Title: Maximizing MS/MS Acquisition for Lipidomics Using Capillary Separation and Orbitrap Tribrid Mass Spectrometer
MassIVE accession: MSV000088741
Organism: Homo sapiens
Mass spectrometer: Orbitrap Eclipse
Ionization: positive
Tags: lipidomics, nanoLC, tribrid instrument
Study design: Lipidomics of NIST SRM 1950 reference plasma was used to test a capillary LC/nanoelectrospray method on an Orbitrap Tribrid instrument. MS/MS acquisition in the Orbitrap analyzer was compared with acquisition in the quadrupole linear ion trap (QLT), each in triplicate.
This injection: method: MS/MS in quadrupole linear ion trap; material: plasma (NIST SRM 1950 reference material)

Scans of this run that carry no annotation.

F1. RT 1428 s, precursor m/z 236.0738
55.984 8
56.911 46
57.895 18
58.942 5
77.009 16
95.071 44
101.999 10
104.016 10
105.074 8
110.143 4
133.117 6
140.991 60
178.219 6
179.048 13
179.987 34
207.999 4
219.054 100
220.117 4

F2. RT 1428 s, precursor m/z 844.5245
71.033 2
86.066 13
162.916 20
184.049 10
252.291 9
264.259 100
282.254 13
502.595 7
504.484 5
520.487 9
623.622 4
661.484 9
785.473 35
785.991 3

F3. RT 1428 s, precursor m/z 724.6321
67.083 3
86.082 6
97.088 2
121.065 2
154.953 8
155.949 2
184.116 100
211.020 3
272.342 4
299.267 40
345.347 3
346.370 69
541.376 4
706.253 3
706.641 23

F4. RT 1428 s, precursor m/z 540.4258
71.066 2
123.098 13
133.125 6
184.019 3
265.221 3
282.995 2
283.302 11
300.093 5
301.143 4
340.371 100
366.336 3
419.181 3
453.891 3
481.320 2
484.116 3
487.401 4
523.393 2
540.427 70

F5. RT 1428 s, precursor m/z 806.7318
86.871 39
88.117 35
88.880 100
91.885 5
102.067 4
104.984 11
106.015 9
107.050 12
127.034 21
128.119 22
186.131 3
313.359 5
419.229 3
478.366 26
496.348 47
550.365 21
568.354 5
623.547 17

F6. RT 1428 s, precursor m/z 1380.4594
104.091 29
461.742 35
462.714 100
478.348 25
504.884 66
519.803 29
532.872 29
546.802 53
550.329 30
572.810 25
574.779 48
575.103 34
588.814 64
605.921 42
616.897 44
633.910 25
647.948 40
648.842 26

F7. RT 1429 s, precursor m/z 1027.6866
81.082 11
97.059 22
248.276 10
252.170 17
253.102 13
264.326 100
264.833 19
265.302 93
283.170 12
310.285 15
521.290 23
521.610 33
522.354 11
523.590 14
590.630 19
601.599 11
684.705 19
861.475 13

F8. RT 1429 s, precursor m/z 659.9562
177.040 25
396.826 28
409.688 66
426.886 25
451.776 63
466.751 82
493.748 100
494.287 46
508.666 41
509.018 52
523.087 36
523.951 27
535.914 84
536.259 46
575.701 35
576.060 25
617.781 52
618.082 38

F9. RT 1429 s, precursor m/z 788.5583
69.085 4
81.081 4
83.044 4
86.113 5
95.132 8
97.070 5
109.078 6
184.085 79
185.026 8
249.233 3
266.255 7
267.288 100
292.239 12
310.297 37
310.843 3
571.552 7
647.579 4
729.422 3

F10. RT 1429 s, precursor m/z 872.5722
184.000 79
223.854 15
305.943 9
341.337 15
375.939 8
403.011 8
551.468 9
557.323 10
571.459 12
607.086 10
612.645 16
675.336 7
687.312 10
688.403 22
689.443 100
689.975 20
740.430 7
813.402 9

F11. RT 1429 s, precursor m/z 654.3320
81.068 6
149.069 7
184.049 9
264.181 5
335.129 5
339.299 10
378.978 10
393.022 6
469.689 5
525.121 27
540.438 7
555.570 10
581.324 100
583.335 7
619.354 7
636.272 8
637.356 64
637.929 5

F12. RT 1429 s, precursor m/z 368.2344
56.924 6
73.053 8
91.063 7
109.084 2
149.027 100
166.996 74
225.062 8
281.097 20
282.870 5
298.314 10
299.066 96
313.167 5
327.053 34
354.240 49

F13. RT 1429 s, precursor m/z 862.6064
85.964 8
184.048 64
185.026 4
186.097 4
252.288 7
256.289 5
264.233 100
265.188 10
282.162 7
339.220 5
478.420 4
490.531 4
502.650 7
520.518 19
521.126 4
538.506 4
550.324 6
602.690 9

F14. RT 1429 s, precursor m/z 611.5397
68.998 65
71.001 81
80.944 34
83.052 100
84.985 44
91.061 26
95.033 47
97.102 84
108.999 31
111.100 43
123.101 33
202.067 31
299.160 32
355.133 28
355.894 62
356.222 43
498.264 26
593.589 26

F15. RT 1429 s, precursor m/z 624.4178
80.982 27
93.092 21
95.043 27
149.040 26
167.004 22
221.132 69
223.078 45
225.064 55
227.072 36
239.040 100
239.927 24
295.095 41
297.137 50
299.024 40
300.961 33
355.119 23
497.265 20
553.367 20

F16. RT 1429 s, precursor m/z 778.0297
142.056 15
146.923 31
184.135 100
185.089 13
299.097 16
358.953 11
386.880 12
428.792 19
443.728 22
512.692 27
566.902 12
573.666 15
580.869 12
593.941 10
595.454 40
595.976 13
717.986 16
719.391 12

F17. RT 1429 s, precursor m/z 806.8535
88.115 11
126.159 5
184.089 36
184.920 100
186.179 7

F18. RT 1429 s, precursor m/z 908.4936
86.117 49
184.072 22
195.156 7
203.100 6
207.145 9
241.957 58
257.959 7
259.845 8
260.190 9
285.989 47
314.080 8
393.079 6
419.266 20
478.354 91
491.229 8
496.158 6
550.416 100
623.538 8

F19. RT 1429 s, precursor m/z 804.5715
69.059 2
86.103 24
146.988 37
184.094 65
599.513 21
621.519 100
745.601 33

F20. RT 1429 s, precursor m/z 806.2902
97.948 2
99.033 3
99.926 4
183.951 100
185.977 3
478.428 2
479.366 3
496.343 4
497.385 5
551.409 3
624.541 3

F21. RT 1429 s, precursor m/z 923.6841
103.933 10
166.104 12
184.036 100
252.914 22
254.122 12
283.126 13
300.965 21
324.378 19
386.454 15
436.138 10
478.762 13
550.251 46
629.614 11
663.334 15
672.330 10
708.551 12
806.364 12
863.771 14

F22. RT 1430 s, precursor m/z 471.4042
56.965 14
71.016 61
89.005 100
95.105 8
96.954 7
107.018 9
135.011 27
162.900 7
175.004 7
203.080 9
247.273 9
299.298 77
331.023 7
343.200 10
359.141 37
373.840 8
415.193 61
453.367 12

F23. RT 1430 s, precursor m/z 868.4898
86.089 11
184.080 2
373.304 4
685.491 100
686.081 6

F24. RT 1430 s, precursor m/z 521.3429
86.021 8
97.038 5
104.115 66
105.061 19
149.037 5
184.088 100
185.038 24
222.091 4
252.218 7
253.284 4
264.227 63
283.139 12
299.063 8
301.119 8
356.139 5
409.093 5
465.255 13
503.303 13

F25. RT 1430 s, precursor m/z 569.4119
67.020 37
69.051 34
71.067 57
81.072 66
83.078 49
85.110 47
95.118 100
97.091 38
111.119 36
123.146 35
135.121 41
184.041 92
185.056 21
225.224 66
253.177 28
271.341 74
457.299 52
513.394 56

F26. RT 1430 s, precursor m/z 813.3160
86.058 18
105.018 6
119.009 6
125.060 6
172.002 9
184.016 100
185.046 36
186.090 24
187.084 25
188.106 13
484.175 6
504.554 6
532.683 10
549.402 5
559.965 5
624.630 7
629.598 7
630.554 13

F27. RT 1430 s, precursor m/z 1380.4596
462.748 100
463.810 34
490.752 40
504.700 37
521.849 36
532.727 36
533.765 22
546.752 30
547.864 52
550.385 22
574.809 63
575.772 36
588.881 43
589.907 68
592.817 27
648.861 36
758.017 23
841.090 26

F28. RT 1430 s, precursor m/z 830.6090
86.118 13
87.063 2
146.943 21
147.939 2
184.082 13
570.669 4
625.611 13
645.553 6
646.537 22
647.534 100
770.588 4
771.559 31

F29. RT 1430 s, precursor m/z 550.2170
149.000 32
221.062 54
222.075 44
222.994 33
225.134 32
227.001 45
239.110 66
240.040 56
241.114 56
242.015 33
296.014 27
300.931 33
371.247 31
372.112 42
384.984 100
426.832 91
468.823 54
497.218 46

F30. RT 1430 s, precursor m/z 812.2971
86.013 9
87.067 4
184.065 100
185.036 39
186.054 37
187.012 18
187.980 3
328.187 3
629.463 9
629.863 4
753.346 4

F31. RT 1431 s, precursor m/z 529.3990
102.117 3
104.078 69
105.111 20
127.084 3
184.064 100
185.156 19
257.922 2
369.142 6
474.308 3
512.467 26

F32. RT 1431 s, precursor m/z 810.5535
87.119 3
125.018 3
184.027 100
185.037 43
186.046 35
187.047 7
810.564 4

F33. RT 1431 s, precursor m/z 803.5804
86.075 13
124.951 3
146.841 3
184.055 100
185.020 11
570.567 4
619.113 2
620.507 19
744.605 3

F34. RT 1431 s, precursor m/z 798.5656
183.976 100
229.823 4
266.178 5
285.059 9
286.014 7
299.240 7
303.883 4
347.217 11
374.100 4
377.349 4
433.149 7
454.196 10
506.514 4
509.187 4
570.406 9
571.738 3
745.792 4
781.195 4

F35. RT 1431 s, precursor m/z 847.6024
86.002 30
87.120 8
162.870 30
164.899 19
184.130 100
185.202 7
225.066 8
239.129 7
264.276 65
265.257 48
266.233 19
283.285 8
504.547 11
521.386 9
522.412 10
625.541 7
786.451 11
787.530 80

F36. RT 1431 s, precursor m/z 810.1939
86.052 7
87.107 2
125.045 3
184.008 100
185.057 40
186.060 37
187.122 8

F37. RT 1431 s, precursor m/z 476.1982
81.041 17
86.113 100
87.078 23
142.070 32
149.010 18
222.057 22
223.052 19
225.079 26
227.058 21
240.027 28
241.178 33
242.090 22
296.982 21
301.011 19
372.101 49
419.336 26
420.289 97
423.275 27

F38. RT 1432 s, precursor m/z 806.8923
87.033 100
87.931 78
91.938 3
95.999 26
102.015 4
104.952 15
107.010 18
125.979 77
126.903 31
185.932 7
313.095 5
419.279 5
478.411 33
491.270 2
496.390 57
550.359 28
568.335 6
623.578 21

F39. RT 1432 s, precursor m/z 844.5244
86.092 55
162.938 32
164.877 28
166.984 10
183.942 100
198.060 18
239.020 19
252.283 12
253.241 10
264.184 85
265.198 61
266.247 21
569.644 12
623.494 11
663.515 23
786.748 10
787.549 98
787.999 10

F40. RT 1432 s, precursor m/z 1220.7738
86.036 34
184.146 41
195.006 6
198.184 17
415.001 7
419.176 12
478.526 49
479.424 14
491.267 11
503.377 14
550.291 100
551.181 6
551.533 20
575.569 11
623.415 6
624.386 6
828.631 8
900.658 11

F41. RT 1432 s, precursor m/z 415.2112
71.000 3
73.014 4
81.025 2
90.939 6
111.009 5
119.092 100
120.096 62
134.128 3
150.965 13
152.086 5
191.197 5
192.203 3
201.878 3
216.008 5
345.123 3
345.692 3
346.013 4
360.088 5

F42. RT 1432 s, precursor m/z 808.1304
125.094 3
184.136 100
184.988 29
185.977 11

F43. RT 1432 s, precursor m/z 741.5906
66.985 3
81.031 6
86.004 4
92.976 2
95.020 5
109.094 3
121.147 2
123.113 2
184.014 93
185.003 12
263.169 3
569.567 25
599.589 6
600.604 100

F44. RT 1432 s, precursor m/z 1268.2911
146.994 29
419.289 22
478.323 37
479.256 34
549.991 13
550.376 94
574.403 22
586.254 21
586.952 31
612.232 21
623.674 28
645.483 100
646.057 14
646.618 56
769.854 17
855.327 15
855.897 19
1123.391 29

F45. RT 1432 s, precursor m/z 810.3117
86.110 6
87.099 3
125.043 2
184.063 100
185.031 39
186.051 34
187.009 7

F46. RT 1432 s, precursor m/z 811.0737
86.112 4
103.962 3
111.089 3
147.945 4
184.107 100
185.027 38
186.024 40
187.070 5
313.056 2
620.302 2
623.574 3
652.273 3
689.355 2
715.582 2
749.344 4

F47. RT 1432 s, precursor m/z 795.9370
86.053 12
87.058 2
105.020 2
125.109 3
184.016 100
185.061 32
198.056 2
227.083 2
428.380 3
667.772 3

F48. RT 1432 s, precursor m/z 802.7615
70.988 2
86.063 18
95.109 2
146.931 34
184.114 31
489.298 3
599.453 23
621.557 100
745.565 34

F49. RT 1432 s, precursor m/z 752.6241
86.107 4
184.112 100
185.110 13
186.049 3
569.610 3
693.513 4

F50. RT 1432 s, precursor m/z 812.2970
74.007 19
78.967 2
85.978 3
184.142 100
185.200 5
239.875 3
324.163 3
465.681 3
478.419 3
528.415 3
533.052 2
577.543 3
631.577 3
632.802 3
642.526 2
646.726 4
742.339 2
778.006 4

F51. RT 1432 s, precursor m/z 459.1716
73.005 10
91.055 10
149.000 24
150.018 14
159.022 91
167.153 27
168.062 16
221.070 19
222.070 17
225.011 34
226.038 30
239.167 14
240.039 31
282.221 10
296.073 11
299.138 20
300.070 26
383.220 100

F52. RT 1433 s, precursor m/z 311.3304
56.891 86
57.987 14
69.030 17
73.046 24
74.013 12
83.098 17
86.060 13
90.971 30
121.016 20
221.095 41
222.067 100
224.974 41
226.091 40
238.974 38
240.044 98
249.131 31
267.163 38
277.162 16

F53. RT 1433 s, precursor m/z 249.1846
57.010 95
58.939 43
78.905 27
81.041 83
84.039 39
88.045 59
98.949 27
101.061 78
105.011 34
134.000 26
136.916 20
148.032 23
149.931 26
161.109 52
162.104 40
193.956 30
204.074 72
232.156 100

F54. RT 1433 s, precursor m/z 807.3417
97.083 2
99.907 4
183.932 100
186.002 3
478.403 3
479.362 3
496.403 5
497.447 5
551.366 3
624.614 3

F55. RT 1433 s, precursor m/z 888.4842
86.093 39
104.073 79
183.924 35
268.190 71
293.972 26
376.129 31
393.364 24
394.259 29
427.196 41
478.350 100
479.408 24
490.278 42
491.173 66
507.407 76
546.260 33
547.168 24
563.189 29
629.635 36

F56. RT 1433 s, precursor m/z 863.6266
82.914 10
86.076 24
91.065 7
183.833 17
184.199 33
185.182 7
222.007 6
256.202 12
264.270 100
265.315 37
282.199 18
478.256 16
479.317 6
503.703 8
520.423 9
521.508 42
521.863 19
846.988 6

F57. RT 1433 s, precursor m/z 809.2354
125.077 2
184.235 100
185.057 35
185.985 22
186.987 3

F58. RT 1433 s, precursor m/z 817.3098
86.073 10
146.941 3
184.037 100
185.044 10
550.380 3
621.526 4
645.523 13
646.327 3
769.481 7
806.570 2

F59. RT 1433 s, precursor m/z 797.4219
86.060 7
146.945 6
184.078 100
185.011 20
186.033 9
264.053 2
673.496 13
737.668 2
780.043 3

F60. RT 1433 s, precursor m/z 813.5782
86.091 7
97.015 2
123.077 3
124.974 4
146.981 8
184.049 100
185.164 12
186.085 8
187.167 5
201.047 3
478.559 2
491.210 2
624.721 2
630.595 13
631.045 5
672.669 2
754.325 5
754.679 8

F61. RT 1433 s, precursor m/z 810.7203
125.035 2
184.144 100
185.033 39
186.001 31
187.000 6

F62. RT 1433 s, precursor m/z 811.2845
125.001 3
184.053 100
185.043 41
186.106 45
187.086 12
188.093 3

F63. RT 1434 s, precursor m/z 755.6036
86.110 4
120.040 6
184.040 100
185.046 14
570.604 19

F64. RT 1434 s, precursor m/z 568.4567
86.046 4
104.130 6
123.141 4
184.086 100
368.290 21
550.393 3

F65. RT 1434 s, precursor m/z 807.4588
87.119 29
98.027 3
98.970 4
125.931 5
182.850 3
183.862 100
186.003 4
478.389 3
479.403 3
496.422 4
497.436 5
551.374 3
624.588 3

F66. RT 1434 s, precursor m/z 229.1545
42.970 2
54.989 6
56.930 5
69.044 16
71.011 3
80.926 2
88.033 5
95.109 4
96.985 2
100.041 100
109.119 2
114.118 11
115.088 9
123.041 3
142.037 3
150.956 3
211.083 2
229.151 53

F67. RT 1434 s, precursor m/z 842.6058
86.079 23
162.875 25
184.031 36
185.047 3
252.262 15
264.281 100
264.837 3
282.316 11
502.477 7
504.464 5
520.512 9
623.586 7
661.440 18
785.525 57

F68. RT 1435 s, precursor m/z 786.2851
184.052 100
185.092 20
186.145 20
187.109 4
198.980 2
727.492 5

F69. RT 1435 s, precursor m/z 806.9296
87.024 26
104.861 8
183.933 100
497.383 2

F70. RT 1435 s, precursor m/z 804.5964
69.033 2
71.022 2
86.048 24
147.013 34
184.072 20
489.270 3
599.573 24
621.086 2
621.549 100
745.543 38

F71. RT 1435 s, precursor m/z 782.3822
183.957 100
496.409 3

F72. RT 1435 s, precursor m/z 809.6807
184.220 100
185.025 38
186.001 20
187.041 2

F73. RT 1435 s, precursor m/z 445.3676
56.986 16
71.045 17
73.009 25
91.080 23
97.099 7
139.044 19
148.998 20
166.964 18
185.048 24
186.131 11
203.160 100
204.063 63
223.087 10
325.112 7
341.028 16
343.020 7
358.976 91
389.232 17

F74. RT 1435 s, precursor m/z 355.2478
57.013 17
73.043 62
81.026 6
85.045 5
90.953 77
95.114 6
109.032 5
123.138 5
149.019 6
151.120 4
165.094 5
221.102 5
249.111 16
267.178 10
268.905 17
277.142 5
284.925 100
299.094 5
